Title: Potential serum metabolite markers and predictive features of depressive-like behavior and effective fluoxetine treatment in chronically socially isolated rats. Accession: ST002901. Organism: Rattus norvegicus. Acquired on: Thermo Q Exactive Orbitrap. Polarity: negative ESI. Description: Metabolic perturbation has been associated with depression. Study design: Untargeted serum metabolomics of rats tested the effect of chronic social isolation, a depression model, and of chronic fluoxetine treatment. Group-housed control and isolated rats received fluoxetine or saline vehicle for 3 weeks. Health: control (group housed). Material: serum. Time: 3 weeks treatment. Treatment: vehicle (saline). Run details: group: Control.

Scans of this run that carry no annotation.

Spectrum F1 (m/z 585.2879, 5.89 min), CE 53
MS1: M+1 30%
91.9753  999,
139.8465  582,
193.0440  659,
333.9135  808,
351.2231  711,
531.6559  795

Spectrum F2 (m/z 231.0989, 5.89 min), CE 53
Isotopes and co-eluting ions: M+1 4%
58.0296  704,
109.8425  390,
128.0365  679,
151.0414  999,
171.0776  622,
221.8416  419,
231.0989  816

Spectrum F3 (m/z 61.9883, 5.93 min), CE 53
61.9883  999

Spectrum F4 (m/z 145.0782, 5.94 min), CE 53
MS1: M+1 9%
90.0526  695,
91.9748  999,
99.0512  681,
130.0280  729

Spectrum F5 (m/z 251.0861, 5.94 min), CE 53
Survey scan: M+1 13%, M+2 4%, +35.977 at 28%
53.5513  522,
56.3937  552,
56.8111  599,
81.9504  587,
121.6971  632,
145.0786  999

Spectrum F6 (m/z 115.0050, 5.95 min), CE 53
51.9408  612,
58.4502  541,
68.1183  637,
71.0141  999,
81.1378  624

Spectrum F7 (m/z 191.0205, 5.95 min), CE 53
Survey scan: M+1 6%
50.8765  627,
51.8372  652,
53.4321  840,
57.7090  659,
63.4789  639,
64.1207  753,
67.7523  735,
79.2403  725,
79.9901  891,
85.0303  999,
91.0758  745,
119.8249  876

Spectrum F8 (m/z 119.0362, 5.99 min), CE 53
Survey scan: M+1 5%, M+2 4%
71.0140  132,
72.9933  376,
73.0299  160,
75.0089  313,
91.9753  338,
111.0607  103,
119.0364  999

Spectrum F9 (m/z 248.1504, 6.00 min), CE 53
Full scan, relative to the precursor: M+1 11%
53.2573  214,
53.8558  179,
56.7482  193,
57.1791  166,
59.0137  999,
59.7797  193,
71.0139  369,
105.7625  215,
143.7278  247

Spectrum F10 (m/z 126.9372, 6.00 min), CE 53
59.5884  873,
74.7990  812,
82.9466  999,
88.8635  853

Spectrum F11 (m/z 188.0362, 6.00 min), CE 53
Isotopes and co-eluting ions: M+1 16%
50.9903  52,
65.9986  74,
144.0466  999,
145.8521  71

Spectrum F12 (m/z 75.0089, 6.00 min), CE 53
51.5585  261,
53.1001  249,
54.8871  234,
60.3645  284,
62.4390  271,
75.0090  999

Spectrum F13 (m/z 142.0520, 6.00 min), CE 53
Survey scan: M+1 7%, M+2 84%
81.4427  997,
86.9178  999

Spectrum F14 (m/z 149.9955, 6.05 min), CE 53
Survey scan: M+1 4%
57.7123  338,
91.9715  459,
91.9765  999

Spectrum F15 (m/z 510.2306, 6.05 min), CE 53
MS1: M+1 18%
59.0878  322,
67.0331  347,
217.0835  999,
497.6806  403

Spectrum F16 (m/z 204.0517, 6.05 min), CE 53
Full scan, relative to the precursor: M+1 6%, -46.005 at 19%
54.1844  342,
59.1119  394,
80.6513  408,
88.0410  924,
91.9732  999,
138.5301  464

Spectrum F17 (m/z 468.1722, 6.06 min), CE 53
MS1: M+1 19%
87.0093  999,
141.1302  726,
175.0253  751,
236.7762  702,
419.0036  862

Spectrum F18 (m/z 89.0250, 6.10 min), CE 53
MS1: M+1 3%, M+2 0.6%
71.0140  28,
87.0096  18,
89.0252  999

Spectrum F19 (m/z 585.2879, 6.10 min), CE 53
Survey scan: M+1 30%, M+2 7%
59.0138  955,
110.0992  579,
236.0948  561,
292.1416  800,
293.1456  999,
312.2574  612,
322.2625  655,
418.3682  557

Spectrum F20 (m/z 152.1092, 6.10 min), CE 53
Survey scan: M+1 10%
55.5240  550,
60.4740  568,
69.3194  597,
91.9755  999,
105.0228  662,
115.1597  609,
115.6425  679,
121.9599  621,
143.2236  633

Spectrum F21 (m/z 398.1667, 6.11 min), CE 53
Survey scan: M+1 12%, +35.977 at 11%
59.7901  933,
60.7910  919,
73.7328  864,
89.6297  902,
103.1355  967,
129.6361  999,
145.6239  983,
196.8389  941,
376.5082  987

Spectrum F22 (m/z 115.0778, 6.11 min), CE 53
71.0140  576,
88.9201  366,
91.9721  843,
91.9775  999

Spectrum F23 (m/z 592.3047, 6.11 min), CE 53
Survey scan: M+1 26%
55.9585  597,
87.9359  734,
299.1555  792,
480.4506  801,
569.6691  866,
575.7969  999

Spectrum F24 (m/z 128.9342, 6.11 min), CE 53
50.2919  513,
51.3351  581,
51.8799  482,
52.6565  553,
54.1517  510,
91.9736  999,
99.7645  643

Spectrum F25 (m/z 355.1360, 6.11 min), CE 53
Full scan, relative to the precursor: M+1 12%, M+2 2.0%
61.9883  923,
91.9755  999,
103.1226  450,
112.1020  404

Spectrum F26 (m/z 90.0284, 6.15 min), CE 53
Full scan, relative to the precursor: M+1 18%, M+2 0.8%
53.2189  41,
90.0285  999

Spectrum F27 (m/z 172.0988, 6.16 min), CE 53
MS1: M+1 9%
61.0117  118,
71.0140  362,
87.0293  135,
96.9811  112,
110.0989  999,
115.0778  836,
133.8859  131,
172.0997  241

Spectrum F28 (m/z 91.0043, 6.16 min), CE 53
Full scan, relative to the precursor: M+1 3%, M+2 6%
53.9320  938,
62.9480  999,
77.8879  929

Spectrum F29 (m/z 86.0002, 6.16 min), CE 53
59.8187  208,
86.0002  999

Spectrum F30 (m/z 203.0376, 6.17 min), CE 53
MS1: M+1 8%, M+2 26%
88.1198  176,
91.9748  448,
101.0060  201,
115.0222  999,
146.1353  179,
196.0997  208,
203.0377  893

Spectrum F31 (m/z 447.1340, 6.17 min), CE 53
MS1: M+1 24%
55.9701  42,
56.9842  47,
78.9594  999,
91.9747  143,
117.8446  59,
120.9971  66,
149.0019  90,
331.7901  55,
447.1351  414

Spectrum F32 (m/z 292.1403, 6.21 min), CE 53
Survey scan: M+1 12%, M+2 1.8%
59.0137  999,
91.9759  377,
93.0570  286,
96.9610  349,
101.8526  327,
110.0990  386,
111.1025  356,
147.8593  320,
172.0994  512,
173.1026  777,
182.0629  353

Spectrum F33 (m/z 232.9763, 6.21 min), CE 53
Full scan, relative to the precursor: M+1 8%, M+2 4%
96.1047  34,
96.9610  55,
108.0228  307,
109.0309  999,
153.0206  365,
232.9772  128

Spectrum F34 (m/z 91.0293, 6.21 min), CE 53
54.3755  229,
61.0896  241,
72.0664  263,
75.7932  234,
91.0297  999

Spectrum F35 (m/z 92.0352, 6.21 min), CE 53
50.5484  184,
54.7743  209,
56.6751  214,
77.9819  227,
80.2662  231,
80.6347  266,
92.0352  999

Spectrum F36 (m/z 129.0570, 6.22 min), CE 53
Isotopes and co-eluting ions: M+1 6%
53.2249  382,
53.5182  383,
55.1150  351,
56.8559  449,
58.3728  407,
61.6251  412,
63.4448  338,
84.9437  999,
91.9740  556,
96.1670  455,
117.0691  572,
118.4530  433,
123.2632  448

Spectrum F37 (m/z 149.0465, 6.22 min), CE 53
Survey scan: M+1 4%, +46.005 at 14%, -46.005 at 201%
77.4895  293,
89.0251  924,
115.9499  303,
118.8217  304,
119.5549  270,
147.3796  275,
149.0465  999

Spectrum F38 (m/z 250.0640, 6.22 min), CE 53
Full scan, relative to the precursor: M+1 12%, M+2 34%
69.5328  720,
86.3025  742,
110.3479  999,
186.8367  983,
222.8887  797

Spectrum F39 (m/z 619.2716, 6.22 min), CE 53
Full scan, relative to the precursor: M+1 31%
55.3176  245,
56.7230  219,
68.7530  236,
74.9606  287,
91.9739  999,
91.9790  308,
97.7437  246,
136.3997  296

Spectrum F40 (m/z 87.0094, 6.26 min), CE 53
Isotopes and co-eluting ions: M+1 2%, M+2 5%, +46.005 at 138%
50.3925  149,
51.6285  141,
54.8635  176,
79.1012  186,
87.0092  999

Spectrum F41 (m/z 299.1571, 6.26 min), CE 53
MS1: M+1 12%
65.9026  450,
68.9142  424,
75.9036  420,
91.9743  999,
97.9768  409,
116.1127  478,
262.8574  501

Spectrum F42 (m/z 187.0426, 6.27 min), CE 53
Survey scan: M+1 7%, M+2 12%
54.8791  182,
79.8141  169,
93.8987  208,
104.3290  190,
115.0222  999,
187.0427  938

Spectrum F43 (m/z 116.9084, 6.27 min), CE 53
58.6594  300,
76.6809  232,
88.3921  248,
99.9269  999,
105.1319  264,
114.8066  256

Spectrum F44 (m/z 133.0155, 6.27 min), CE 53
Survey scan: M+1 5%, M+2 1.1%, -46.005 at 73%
72.0176  556,
94.9998  394,
116.0086  999

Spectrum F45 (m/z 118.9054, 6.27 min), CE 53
72.9932  999,
75.0089  740,
89.0612  351

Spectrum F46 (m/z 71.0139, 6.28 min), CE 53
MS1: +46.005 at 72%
54.3207  240,
71.0139  999

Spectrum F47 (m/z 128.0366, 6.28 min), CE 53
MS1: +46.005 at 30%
50.2611  271,
54.3211  251,
63.4868  346,
72.0158  329,
72.1710  328,
83.4810  283,
89.6388  314,
100.0885  327,
128.0364  999

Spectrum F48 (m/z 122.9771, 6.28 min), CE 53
64.3943  76,
79.9577  999,
94.9819  158,
122.9772  245

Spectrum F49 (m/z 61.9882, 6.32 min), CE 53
61.9884  999

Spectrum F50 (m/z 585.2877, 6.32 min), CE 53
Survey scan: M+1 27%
53.0261  777,
58.9061  629,
71.0139  655,
86.9616  625,
91.9745  999,
172.0990  848,
193.2250  839,
292.1396  979,
567.2252  912

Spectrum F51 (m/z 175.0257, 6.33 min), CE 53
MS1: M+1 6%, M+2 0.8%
62.8301  576,
67.6642  646,
76.7056  676,
87.6304  731,
91.6628  686,
91.9730  999,
92.9014  631,
119.4495  680,
171.1039  875

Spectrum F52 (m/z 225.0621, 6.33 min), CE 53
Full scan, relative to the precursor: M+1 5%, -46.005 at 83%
55.3158  692,
60.6075  495,
69.2936  633,
71.6005  623,
74.7374  540,
91.9753  999

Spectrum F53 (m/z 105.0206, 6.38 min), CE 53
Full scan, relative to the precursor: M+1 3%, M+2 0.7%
59.0138  173,
72.9933  386,
75.0091  269,
105.0206  999

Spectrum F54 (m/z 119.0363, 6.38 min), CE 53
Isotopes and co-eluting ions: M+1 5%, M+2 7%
60.0342  147,
71.0749  148,
72.9932  425,
75.0090  204,
95.9735  160,
101.0257  181,
119.0363  999

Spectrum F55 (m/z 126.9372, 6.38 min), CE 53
70.9147  371,
82.9464  999,
91.9722  576,
91.9771  888

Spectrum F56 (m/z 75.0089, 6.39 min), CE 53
60.4578  212,
75.0089  999

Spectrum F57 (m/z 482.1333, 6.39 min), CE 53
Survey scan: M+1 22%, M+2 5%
52.0594  329,
108.0232  668,
109.0301  449,
135.9007  414,
140.1277  394,
188.9875  999,
225.2628  451,
237.2108  520

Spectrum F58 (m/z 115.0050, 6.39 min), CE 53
63.2358  748,
71.2755  777,
73.6261  744,
81.5946  999,
82.7679  818

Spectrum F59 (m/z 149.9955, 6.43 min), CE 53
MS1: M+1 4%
50.5754  325,
55.3082  347,
91.9752  999,
92.7630  345,
106.0060  500

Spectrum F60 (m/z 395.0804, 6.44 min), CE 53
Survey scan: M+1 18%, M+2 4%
79.9574  209,
91.9763  222,
107.0517  213,
133.0670  232,
146.9864  168,
201.7627  202,
271.1334  742,
282.8184  164,
395.0816  999

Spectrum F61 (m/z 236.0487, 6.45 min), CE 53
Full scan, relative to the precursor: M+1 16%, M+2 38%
57.1683  739,
60.3255  706,
80.1398  841,
127.2134  915,
162.9415  986,
201.5936  819,
202.8133  999

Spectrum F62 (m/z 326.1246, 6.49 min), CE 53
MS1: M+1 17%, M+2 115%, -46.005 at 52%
51.3961  604,
52.1717  604,
57.3975  524,
61.7539  529,
65.4163  605,
66.9161  612,
78.2672  630,
84.1741  674,
90.3844  647,
91.9764  999,
159.3888  692,
191.3836  676

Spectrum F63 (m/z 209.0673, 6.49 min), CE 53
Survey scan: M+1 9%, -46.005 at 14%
51.0368  841,
54.1706  797,
54.3925  990,
56.4047  788,
67.2095  904,
67.3098  807,
69.7215  999,
73.4890  849,
78.6696  886,
116.4065  944,
176.4292  912,
189.5611  900

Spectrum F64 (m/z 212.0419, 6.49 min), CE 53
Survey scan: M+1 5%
50.2355  473,
58.7743  508,
62.6949  478,
77.8181  459,
83.2004  512,
91.9723  738,
91.9771  999,
111.3659  488,
125.4752  568,
137.8061  557,
143.2289  557,
178.0134  615

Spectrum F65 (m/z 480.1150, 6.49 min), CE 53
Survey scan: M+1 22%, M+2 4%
51.9136  431,
59.9727  478,
61.9883  999,
66.0843  430,
273.7320  531,
300.2188  588,
417.1216  568

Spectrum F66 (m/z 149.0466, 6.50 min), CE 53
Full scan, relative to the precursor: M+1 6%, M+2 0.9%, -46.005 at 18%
59.0137  885,
60.0172  741,
80.0374  749,
91.9749  883,
102.0297  754,
106.0059  999

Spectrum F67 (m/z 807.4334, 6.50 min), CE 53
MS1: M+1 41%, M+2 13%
66.9851  394,
79.9576  808,
117.9204  424,
132.1517  461,
339.6830  514,
423.3310  592,
472.7393  599,
514.2887  999,
602.9509  517,
711.4883  546

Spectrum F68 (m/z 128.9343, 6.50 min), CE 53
56.9694  573,
63.2304  660,
85.0298  999,
111.5857  639,
122.4784  767,
125.7746  657

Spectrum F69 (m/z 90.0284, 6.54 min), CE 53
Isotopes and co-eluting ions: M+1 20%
51.0663  28,
62.0523  34,
64.5205  33,
67.7683  33,
72.2915  35,
72.7786  38,
85.5785  37,
90.0285  999

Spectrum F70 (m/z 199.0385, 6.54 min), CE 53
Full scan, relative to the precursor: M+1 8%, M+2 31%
52.0270  738,
58.8250  785,
61.4796  724,
63.5028  726,
75.0675  796,
75.2517  752,
120.1222  999

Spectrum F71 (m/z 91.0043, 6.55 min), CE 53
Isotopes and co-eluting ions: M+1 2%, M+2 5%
58.3140  708,
59.0361  999,
64.6317  878,
67.6863  805,
70.4834  795,
72.6819  851

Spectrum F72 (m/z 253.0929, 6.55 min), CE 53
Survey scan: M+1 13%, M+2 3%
53.1297  744,
58.4029  641,
77.3811  752,
78.1364  835,
102.5185  872,
110.3650  814,
111.3127  902,
122.8849  874,
132.7766  968,
163.2986  999,
172.3211  835

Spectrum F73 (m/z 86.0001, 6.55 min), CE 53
53.3471  176,
54.8514  181,
55.1675  175,
81.3921  163,
86.0003  999

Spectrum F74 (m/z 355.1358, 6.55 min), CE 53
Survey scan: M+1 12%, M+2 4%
52.3750  208,
52.6896  172,
54.4814  199,
54.5147  256,
61.9882  999,
66.4580  246,
76.7733  245,
91.9742  353,
158.5707  245

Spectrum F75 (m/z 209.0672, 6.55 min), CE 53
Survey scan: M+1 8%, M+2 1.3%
53.2213  736,
55.1429  795,
58.2790  742,
100.2566  911,
106.1932  922,
116.4144  997,
132.5470  999,
160.6385  870

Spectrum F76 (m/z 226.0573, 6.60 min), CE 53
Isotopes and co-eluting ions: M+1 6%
73.9495  848,
91.9766  999,
104.9836  922,
116.8817  740

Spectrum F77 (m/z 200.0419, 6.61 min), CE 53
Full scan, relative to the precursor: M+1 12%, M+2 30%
54.8340  270,
59.2058  320,
64.9809  270,
73.6727  290,
80.6452  294,
91.9739  999,
102.7589  299,
130.2844  314

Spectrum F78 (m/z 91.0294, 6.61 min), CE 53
54.0759  161,
72.8763  196,
77.9118  180,
82.0761  221,
91.0293  999

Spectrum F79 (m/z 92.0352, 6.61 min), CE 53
51.4464  149,
53.8304  173,
77.5562  204,
81.8408  219,
82.1996  193,
82.6408  207,
92.0354  999

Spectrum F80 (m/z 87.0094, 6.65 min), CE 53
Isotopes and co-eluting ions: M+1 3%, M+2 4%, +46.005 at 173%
55.6355  83,
61.5066  84,
72.6953  88,
87.0094  999

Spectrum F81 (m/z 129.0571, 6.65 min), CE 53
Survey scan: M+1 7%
52.6080  610,
62.7003  590,
64.5859  779,
68.1205  703,
76.3882  700,
84.9438  999

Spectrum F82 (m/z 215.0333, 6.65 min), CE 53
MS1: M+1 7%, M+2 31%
50.0107  793,
59.9568  976,
89.9303  899,
149.0829  999

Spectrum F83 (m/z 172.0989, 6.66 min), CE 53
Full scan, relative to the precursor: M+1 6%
67.2431  274,
71.0141  382,
72.1640  268,
102.3727  290,
110.0989  999,
115.0780  785,
123.7708  289,
125.5271  342,
130.5914  292,
139.4988  318,
142.7095  276,
151.2940  275

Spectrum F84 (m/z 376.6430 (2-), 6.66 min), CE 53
54.3077  129,
58.5755  106,
64.2709  108,
73.7895  127,
75.3309  126,
79.9577  999,
80.9654  173,
83.7402  135,
133.0309  148,
134.2325  137,
258.4915  152,
329.1541  775,
376.6433  409,
606.2279  153

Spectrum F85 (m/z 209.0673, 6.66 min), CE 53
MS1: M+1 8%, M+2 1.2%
91.9755  999,
96.0433  602,
96.9612  539,
115.1281  634

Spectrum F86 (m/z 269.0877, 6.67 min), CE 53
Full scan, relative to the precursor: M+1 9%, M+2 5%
84.0768  707,
91.9766  852,
99.0228  734,
180.8870  999,
217.9658  779

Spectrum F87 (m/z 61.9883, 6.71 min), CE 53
61.9883  999

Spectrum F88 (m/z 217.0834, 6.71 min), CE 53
64.9761  356,
70.9259  372,
84.0459  610,
91.9758  464,
93.0354  800,
101.0732  999,
113.0856  421,
217.0819  520

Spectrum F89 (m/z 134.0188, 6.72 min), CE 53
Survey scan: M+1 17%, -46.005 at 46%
54.0676  409,
80.9653  612,
116.0084  999,
134.0190  579

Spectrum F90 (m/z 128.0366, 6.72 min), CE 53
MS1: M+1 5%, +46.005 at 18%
53.4333  231,
55.8043  311,
56.4895  221,
57.3535  230,
60.4383  277,
60.9241  279,
71.8147  254,
76.5899  245,
90.3578  260,
104.5886  306,
128.0370  999

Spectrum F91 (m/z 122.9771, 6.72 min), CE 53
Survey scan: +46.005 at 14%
79.9578  999,
94.9817  190,
100.8730  65,
122.9774  161
